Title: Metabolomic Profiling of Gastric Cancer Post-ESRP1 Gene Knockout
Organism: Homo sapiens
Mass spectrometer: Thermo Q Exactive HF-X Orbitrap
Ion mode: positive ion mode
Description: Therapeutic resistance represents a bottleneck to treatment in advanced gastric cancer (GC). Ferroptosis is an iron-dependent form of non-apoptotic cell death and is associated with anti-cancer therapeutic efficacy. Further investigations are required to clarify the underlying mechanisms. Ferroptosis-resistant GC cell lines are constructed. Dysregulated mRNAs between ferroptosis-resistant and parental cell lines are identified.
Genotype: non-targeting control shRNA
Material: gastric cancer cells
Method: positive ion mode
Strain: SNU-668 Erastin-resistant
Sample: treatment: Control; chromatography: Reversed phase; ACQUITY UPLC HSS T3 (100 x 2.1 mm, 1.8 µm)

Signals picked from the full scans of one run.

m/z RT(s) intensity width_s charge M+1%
442.9911 454 2.6e6 4 - -
199.0481 454 2.6e6 5 - -
506.2311 454 2.5e6 3 - -
226.0922 454 2.5e6 6 - -
400.0015 454 2.4e6 4 - -
345.2745 454 2.3e6 4 - -
378.9397 454 2.2e6 3 - -
296.9832 454 1.4e7 4 - -
253.9597 454 1.4e7 4 1 29
438.9964 454 1.3e7 4 1 39
314.0170 454 1.2e7 4 1 30
294.9863 454 1.2e7 4 1 34
282.9756 454 9.8e6 4 1 33
219.0744 454 8.2e6 5 - -
181.0654 454 7.3e6 5 - -
169.0258 454 7.0e6 5 - -
246.0225 454 7.0e6 4 - -
203.9312 454 6.5e6 5 - -
202.6595 454 6.0e6 12 2 41
222.9623 454 5.3e6 4 - -
272.9904 454 5.2e6 4 - -
218.0790 454 4.8e6 5 - -
226.9915 454 4.7e6 4 - -
205.0666 454 4.4e6 5 - -
359.9083 454 4.2e6 3 - -
326.0430 454 4.2e6 4 - -
340.8773 454 4.2e6 4 - -
281.9798 454 4.2e6 6 - -
223.9389 454 3.9e6 4 - -
335.0452 454 3.6e6 4 - -
262.9682 454 3.4e6 4 - -
206.0872 454 3.1e6 5 - -
305.0150 454 2.9e6 4 - -
266.7047 454 2.6e6 6 - -
350.9059 454 2.4e6 3 - -
341.9422 454 2.3e6 3 - -
181.1070 454 2.2e6 5 - -
381.2343 454 2.2e6 4 - -
170.0231 455 8.4e6 10 - -
163.0349 455 4.8e6 5 - -
126.9989 455 4.4e6 5 - -
221.0715 455 3.6e6 4 - -
158.0217 455 3.6e6 4 - -
207.9258 455 2.2e6 2 - -
276.9850 455 2.0e6 4 - -
119.9878 455 6.5e6 6 - -
172.1332 455 6.2e6 11 - -
369.9367 455 5.4e6 5 - -
367.9398 455 4.0e6 5 - -
401.9995 455 4.0e6 3 - -
371.9344 455 2.9e6 5 - -
388.9682 455 2.6e6 3 - -
181.0820 456 9.1e6 12 - -
192.6465 456 8.4e6 7 - -
187.0813 456 7.5e6 7 - -
225.1444 456 7.0e6 9 - -
166.0643 456 5.1e6 8 - -
112.5660 456 4.2e6 6 - -
214.6687 456 4.2e6 8 - -
234.9883 456 3.8e6 7 - -
377.9685 456 3.2e6 2 - -
190.0975 456 1.4e7 7 - -
231.9704 456 1.3e7 10 1 23
258.9810 456 1.2e7 3 - -
301.0359 456 7.8e6 7 - -
251.0013 456 7.0e6 3 - -
215.9573 456 6.8e6 5 - -
297.0428 456 6.7e6 5 - -
139.0281 456 6.6e6 7 - -
194.6529 456 6.4e6 7 2 43
232.9911 456 6.4e6 4 - -
282.0053 456 5.7e6 4 - -
130.0406 456 5.2e6 8 - -
351.9707 456 5.2e6 3 - -
351.2557 456 5.1e6 12 - -
173.1410 456 4.8e6 4 - -
405.8936 456 4.6e6 6 - -
349.9737 456 4.6e6 3 - -
160.0868 456 3.8e6 6 - -
244.1754 456 3.8e6 9 - -
172.9341 456 3.2e6 5 - -
252.9985 456 3.2e6 11 - -
352.2506 456 3.2e6 11 - -
369.0047 456 3.2e6 5 - -
214.9610 456 3.1e6 6 - -
320.0668 456 3.1e6 2 - -
111.0606 456 3.1e6 2 - -
213.9600 457 1.1e7 3 - -
97.0012 457 8.9e6 8 - -
131.0373 457 6.8e6 7 - -
182.1024 457 5.9e6 6 - -
318.9760 457 5.8e6 4 - -
176.0891 457 4.1e6 8 - -
95.5427 457 4.1e6 6 - -
75.0328 457 3.8e6 6 - -
89.5453 457 3.3e6 9 - -
177.0970 457 3.2e6 9 - -
302.0376 457 3.0e6 6 - -
193.0623 457 2.6e6 11 - -
175.0687 457 2.3e6 6 - -
91.0451 457 1.2e7 7 - -
104.0625 457 9.6e6 8 - -
256.0510 457 9.4e6 5 1 24
348.2375 457 8.3e6 12 1 29
99.0294 457 8.2e6 7 - -
221.1594 457 6.9e6 11 - -
410.3106 457 6.5e6 12 1 34
92.5415 457 6.2e6 6 - -
179.0538 457 6.1e6 11 - -
158.0660 457 5.5e6 8 - -
117.0398 457 5.5e6 10 - -
360.0023 457 4.7e6 5 - -
414.9262 457 4.4e6 3 - -
181.0306 457 4.4e6 3 - -
162.0792 457 4.3e6 7 - -
200.0615 457 4.2e6 4 - -
151.5357 457 3.4e6 5 - -
124.0374 457 2.9e6 10 - -
186.1156 457 2.9e6 5 - -
275.0819 457 2.6e6 4 - -
422.9271 457 2.4e6 5 - -
198.0847 458 1.3e7 11 - -
130.0168 458 1.1e7 19 - -
92.0529 458 1.0e7 7 - -
425.9513 458 8.7e6 3 1 41
218.9833 458 8.2e6 6 - -
288.0405 458 8.0e6 4 - -
329.0045 458 7.9e6 3 - -
140.5258 458 6.9e6 6 - -
104.0494 458 6.9e6 9 - -
160.5505 458 6.8e6 5 - -
228.0563 458 5.9e6 4 - -
159.0558 458 5.7e6 6 - -
269.0101 458 5.6e6 6 - -
217.1156 458 5.5e6 10 - -
115.0115 458 5.3e6 12 - -
157.0708 458 5.2e6 9 - -
209.0255 458 4.8e6 5 - -
184.0817 458 4.7e6 8 - -
240.9526 458 4.2e6 5 - -
186.0609 458 4.1e6 11 - -
434.9536 458 4.0e6 4 - -
443.9857 458 3.9e6 2 - -
105.0613 458 3.8e6 6 - -
331.0019 458 3.5e6 2 - -
307.0715 458 3.4e6 5 - -
382.9282 458 3.2e6 2 - -
487.8787 458 2.8e6 2 - -
370.0311 458 2.7e6 2 - -
488.8768 458 2.6e6 2 - -
220.9809 458 2.6e6 4 - -
131.5206 458 2.3e6 3 - -
214.0043 458 1.9e6 6 - -
102.5530 458 1.4e7 10 - -
423.9537 458 1.1e7 3 - -
299.9449 458 1.0e7 6 - -
184.0983 458 9.9e6 11 - -
311.9709 458 8.5e6 3 - -
415.9224 458 8.4e6 4 - -
71.0296 458 8.0e6 9 - -
424.9551 458 7.7e6 3 - -
301.9420 458 7.7e6 5 - -
200.9728 458 7.6e6 4 - -
207.1075 458 7.4e6 8 - -
101.0451 458 7.2e6 9 - -
237.0202 458 6.9e6 6 - -
249.1542 458 6.3e6 8 - -
300.9460 458 5.7e6 4 - -
130.5220 458 5.5e6 6 - -
268.9474 458 5.5e6 3 - -
163.0996 458 5.3e6 6 - -
416.9236 458 4.6e6 3 - -
444.9828 458 4.6e6 2 - -
330.0060 458 4.4e6 4 - -
141.0589 458 4.1e6 7 - -
303.9399 458 4.0e6 3 - -
417.9205 458 3.2e6 4 - -
125.5298 458 3.2e6 6 - -
320.9734 458 2.9e6 5 - -
213.0960 458 2.7e6 7 - -
433.9576 458 2.7e6 4 - -
269.9483 458 2.3e6 3 - -
201.1137 458 2.0e6 3 - -
397.9568 458 1.8e6 3 - -
84.0117 459 1.3e7 9 - -
141.0562 459 9.2e6 10 - -
413.9250 459 7.2e6 5 - -
119.0554 459 6.7e6 7 - -
170.0573 459 6.6e6 5 - -
310.9748 459 6.6e6 3 - -
170.1064 459 5.5e6 9 - -
194.0591 459 4.9e6 9 - -
114.5585 459 4.9e6 12 - -
149.0426 459 4.8e6 6 - -
179.1126 459 4.7e6 7 - -
92.0432 459 4.7e6 8 - -
432.9560 459 4.4e6 4 - -
165.0507 459 4.4e6 9 - -
184.1015 459 4.2e6 5 - -
162.1027 459 4.2e6 7 - -
